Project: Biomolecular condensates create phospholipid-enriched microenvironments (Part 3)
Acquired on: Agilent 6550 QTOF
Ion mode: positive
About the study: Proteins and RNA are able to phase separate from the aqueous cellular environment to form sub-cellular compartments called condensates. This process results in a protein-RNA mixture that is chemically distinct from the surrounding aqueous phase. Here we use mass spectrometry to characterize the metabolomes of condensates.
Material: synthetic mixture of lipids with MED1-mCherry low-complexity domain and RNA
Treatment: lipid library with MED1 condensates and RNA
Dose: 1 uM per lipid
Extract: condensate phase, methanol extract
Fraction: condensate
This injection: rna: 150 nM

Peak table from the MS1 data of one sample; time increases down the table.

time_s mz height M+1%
518 411.282 7.6e3 -
519 368.255 2.4e4 -
519 261.085 1.8e4 -
519 162.004 1.7e4 -
519 118.050 1.3e4 -
519 473.265 1.3e4 -
519 205.159 1.1e4 -
519 412.279 1.0e4 -
520 742.394 2.4e4 -
520 100.050 1.7e4 -
520 728.454 1.2e4 -
522 791.561 2.5e4 78
522 703.428 2.0e4 -
525 358.209 2.2e4 -
528 626.456 1.6e4 -
536 778.399 2.0e4 -
536 742.394 1.6e4 -
536 588.297 1.5e4 -
536 777.545 9.4e3 -
537 234.084 2.5e4 -
537 148.060 1.2e4 -
538 114.066 3.4e4 -
538 813.572 1.7e4 88
538 286.065 1.6e4 -
538 426.213 1.4e4 -
538 215.066 1.4e4 -
538 233.077 1.3e4 -
538 143.117 1.2e4 -
538 327.257 1.1e4 -
538 104.070 9.2e3 -
538 410.219 8.9e3 -
539 180.088 3.1e4 -
539 122.094 2.1e4 -
539 412.234 1.7e4 -
539 327.208 1.4e4 -
539 131.046 1.3e4 -
539 168.102 1.1e4 -
539 259.198 9.6e3 -
539 250.181 7.9e3 -
539 74.059 7.7e3 -
539 259.158 6.6e3 -
539 976.447 6.0e3 -
539 429.255 6.0e3 -
539 745.419 5.9e3 -
539 228.201 5.5e3 -
539 383.350 5.2e3 -
540 102.054 2.6e4 -
540 255.194 1.5e4 -
540 430.246 1.3e4 -
540 171.138 1.2e4 -
540 191.105 1.1e4 -
540 474.270 9.7e3 -
540 176.103 9.6e3 -
540 396.240 9.1e3 -
540 206.081 9.1e3 -
540 444.259 8.7e3 -
540 314.266 7.2e3 -
540 296.200 6.6e3 -
540 413.274 6.4e3 -
540 213.113 6.0e3 -
540 306.205 5.8e3 -
540 207.135 5.7e3 -
540 191.143 4.8e3 -
541 279.160 2.4e4 -
541 269.139 2.0e4 -
541 178.072 1.5e4 -
541 313.237 1.4e4 -
541 285.208 1.3e4 -
541 307.200 1.2e4 -
541 222.148 1.2e4 -
541 243.195 1.1e4 -
541 249.185 1.1e4 -
541 217.082 9.4e3 -
541 269.174 8.9e3 -
541 354.285 7.5e3 -
541 166.091 7.4e3 -
541 386.255 7.3e3 -
541 196.135 6.8e3 -
541 109.101 6.7e3 -
541 214.086 6.4e3 -
541 216.125 6.0e3 -
541 245.182 5.8e3 -
541 156.077 5.4e3 -
541 192.102 4.9e3 -
541 375.363 4.5e3 -
541 152.107 4.3e3 -
542 338.342 2.3e4 -
542 190.072 2.1e4 -
542 249.221 2.0e4 27
542 222.120 1.8e4 -
542 227.162 1.8e4 -
542 379.250 1.8e4 31
542 235.169 1.6e4 -
542 332.184 1.6e4 -
542 89.070 1.5e4 -
542 735.573 1.5e4 -
542 267.159 1.4e4 -
542 297.241 1.3e4 -
542 265.252 1.3e4 -
542 278.182 1.2e4 -
542 391.284 1.2e4 -
542 129.065 1.0e4 -
542 338.233 1.0e4 -
542 327.289 9.8e3 -
542 711.013 9.1e3 -
542 713.012 9.0e3 -
542 181.122 8.2e3 -
542 365.243 7.8e3 -
542 358.222 7.5e3 -
542 181.051 7.5e3 -
542 359.185 7.3e3 -
542 432.243 6.9e3 -
542 152.072 6.8e3 -
542 111.044 6.8e3 -
542 252.163 6.2e3 -
542 221.189 6.2e3 -
542 233.190 6.0e3 -
542 347.229 5.9e3 -
542 261.084 5.7e3 -
542 363.361 5.4e3 -
542 247.129 5.3e3 -
542 261.107 5.2e3 -
542 241.147 5.1e3 -
542 308.221 4.9e3 -
542 119.086 4.8e3 -
543 295.201 4.1e4 -
543 347.183 3.7e4 -
543 292.191 2.5e4 -
543 317.057 2.2e4 -
543 226.189 1.7e4 -
543 364.099 1.6e4 -
543 354.079 1.5e4 -
543 254.175 1.3e4 -
543 335.147 1.3e4 -
543 289.250 1.3e4 -
543 215.128 1.1e4 -
543 357.272 9.8e3 -
543 200.129 9.5e3 -
543 426.288 9.1e3 -
543 235.130 8.8e3 -
543 709.017 8.5e3 -
543 243.163 8.1e3 -
543 329.237 8.0e3 -
543 281.175 7.5e3 -
543 376.993 7.2e3 -
543 371.287 7.0e3 -
543 292.272 6.5e3 -
543 355.242 6.4e3 -
543 258.208 6.2e3 -
543 281.137 6.1e3 -
543 339.289 5.7e3 -
543 137.060 5.7e3 -
543 443.273 5.5e3 -
543 370.334 5.4e3 -
543 247.204 5.3e3 -
543 204.116 5.2e3 -
543 340.215 5.1e3 -
543 290.253 4.8e3 -
543 291.159 4.7e3 -
543 247.170 4.6e3 -
543 233.115 4.5e3 -
543 61.039 4.3e3 -
544 773.587 3.8e4 57
544 176.056 3.3e4 -
544 260.166 2.4e4 -
544 307.299 2.1e4 -
544 154.086 2.1e4 -
544 102.091 1.8e4 -
544 323.185 1.6e4 -
544 86.059 1.6e4 -
544 267.124 1.5e4 -
544 199.169 1.4e4 -
544 253.043 1.4e4 -
544 425.289 1.4e4 -
544 219.173 1.4e4 -
544 283.264 1.3e4 -
544 210.118 1.2e4 -
544 394.259 1.2e4 -
544 194.101 1.1e4 -
544 190.091 1.1e4 -
544 265.180 1.1e4 -
544 185.153 1.1e4 -
544 205.159 1.1e4 -
544 279.268 1.0e4 -
544 282.279 9.9e3 -
544 153.063 9.8e3 -
544 324.215 9.2e3 -
544 178.107 9.2e3 -
544 194.116 9.0e3 -
544 303.269 9.0e3 -
544 261.242 9.0e3 -
544 255.158 8.6e3 -
544 275.163 8.3e3 -
544 153.092 7.6e3 -
544 308.299 7.5e3 -
544 313.146 7.3e3 -
544 376.212 7.3e3 -
544 286.238 7.3e3 -
544 247.226 7.1e3 -
544 265.214 6.9e3 -
